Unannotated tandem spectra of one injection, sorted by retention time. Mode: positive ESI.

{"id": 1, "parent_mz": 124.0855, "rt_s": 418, "peak_mz": [124.0865,102.4532], "int": [999,72]}

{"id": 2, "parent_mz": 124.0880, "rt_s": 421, "peak_mz": [124.0866,124.0375,123.0751,124.4036], "int": [999,109,47,21]}

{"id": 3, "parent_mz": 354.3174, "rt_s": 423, "peak_mz": [354.3164,331.3006,332.3050,313.2933,117.0759,333.3109,331.6989,118.0722,129.0546,141.1065,163.1130,265.1761,219.1743,99.0595,121.0681,314.2935,349.2953,318.1929,131.0889,293.1329,351.2992], "int": [999,593,292,178,161,108,106,103,101,95,89,86,85,80,80,78,77,69,66,60,54]}

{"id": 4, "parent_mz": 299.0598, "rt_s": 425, "peak_mz": [299.0610,265.0208,267.0039,283.0239,248.9822,283.0506,285.0180,286.0180,256.2629,181.1689,268.9980,207.1026,208.9999,249.0196,257.2803,284.0390,261.2546,191.0044,285.0454,237.2246,250.9978,227.0421], "int": [999,125,123,109,102,94,74,68,56,53,48,42,42,42,40,39,37,37,36,35,32,31]}

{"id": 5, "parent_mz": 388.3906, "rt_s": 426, "peak_mz": [388.3893,296.3323,297.3352,300.0593,167.0590,91.0552,168.0701,97.0622,329.2959,241.1483,149.0400,223.2291,372.2773,386.4070,279.1673,111.0761,301.0556,314.9232,109.1005,240.2375,385.7560,368.3673], "int": [999,127,59,52,50,41,41,37,37,35,34,31,31,31,28,27,25,21,21,21,19,16]}

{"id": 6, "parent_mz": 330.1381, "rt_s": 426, "peak_mz": [299.0597,300.0635,313.2720,239.2347,301.0546,95.0888,313.1162,283.0336,315.1148,282.0427,281.0515,310.2866,239.1570,317.0836,240.0704,266.9933,189.1643,284.0276,193.9781,249.9893,300.2441], "int": [999,525,523,471,154,104,104,102,102,95,94,76,69,63,58,58,55,52,49,43,37]}

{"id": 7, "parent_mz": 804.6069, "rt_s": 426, "peak_mz": [804.6099,133.0855,89.0595,221.1356,265.1581,284.2683,184.0761,607.4058,212.0504,173.0571,175.0930,307.1134,485.3016,178.1139,313.1839,429.2550,637.5349,802.5286,554.3268,295.2330,289.1890,401.2589], "int": [999,250,221,218,166,151,147,138,135,129,113,113,113,110,110,99,99,99,97,96,94,94]}

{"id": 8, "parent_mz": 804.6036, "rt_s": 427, "peak_mz": [804.6075,177.1096,787.5770,285.2801,475.3063,343.1347,165.1314,89.0647,133.0852,503.3176,363.1613,586.3519,159.1022,353.1891,233.0692,113.1263,770.4420,111.0804,329.3009,419.2136,463.2686,565.3408], "int": [999,207,132,118,107,97,96,94,94,90,86,83,80,79,78,76,74,71,71,71,71,71]}

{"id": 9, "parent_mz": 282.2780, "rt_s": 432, "peak_mz": [282.2759,191.1773,265.2511,266.2621,195.1786,247.2509,125.1283,107.0841,114.0963,226.1015,136.1171,167.1414,101.0783,111.1133,124.1237,96.0867,212.2047,280.2633,198.1834,248.2482,262.9901], "int": [999,256,237,234,228,194,158,137,127,127,125,122,116,103,101,91,91,84,80,78,70]}

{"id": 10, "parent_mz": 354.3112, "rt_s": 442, "peak_mz": [331.3003,313.2901,332.3072,333.3031,349.3100,155.1257,245.2364,125.1322,131.0931,276.0573,251.2786,99.0573,161.0955,350.3134,135.0795,181.1505,228.1957,339.0633,314.3004,147.0855,210.0714,240.2156], "int": [999,753,648,218,196,173,171,155,150,148,139,137,112,107,100,100,100,100,98,96,91,91]}

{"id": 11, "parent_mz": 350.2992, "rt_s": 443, "peak_mz": [350.3008,211.0795,277.1520,193.0986,291.1603,123.0767,165.0897,151.0976,333.2756,255.7643,291.0108], "int": [999,93,70,63,52,51,50,49,34,23,13]}

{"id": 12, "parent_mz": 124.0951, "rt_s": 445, "peak_mz": [124.0841,123.0842,124.0325], "int": [999,113,95]}

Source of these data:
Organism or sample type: Homo sapiens
MS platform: maXis
Study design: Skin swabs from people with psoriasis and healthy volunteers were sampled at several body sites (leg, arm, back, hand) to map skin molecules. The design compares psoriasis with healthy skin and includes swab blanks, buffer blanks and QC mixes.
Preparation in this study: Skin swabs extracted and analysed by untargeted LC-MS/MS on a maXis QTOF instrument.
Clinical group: psoriasis
Material: skin swab
Title: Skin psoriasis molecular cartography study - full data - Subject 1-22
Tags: Skin, Psoriasis
MassIVE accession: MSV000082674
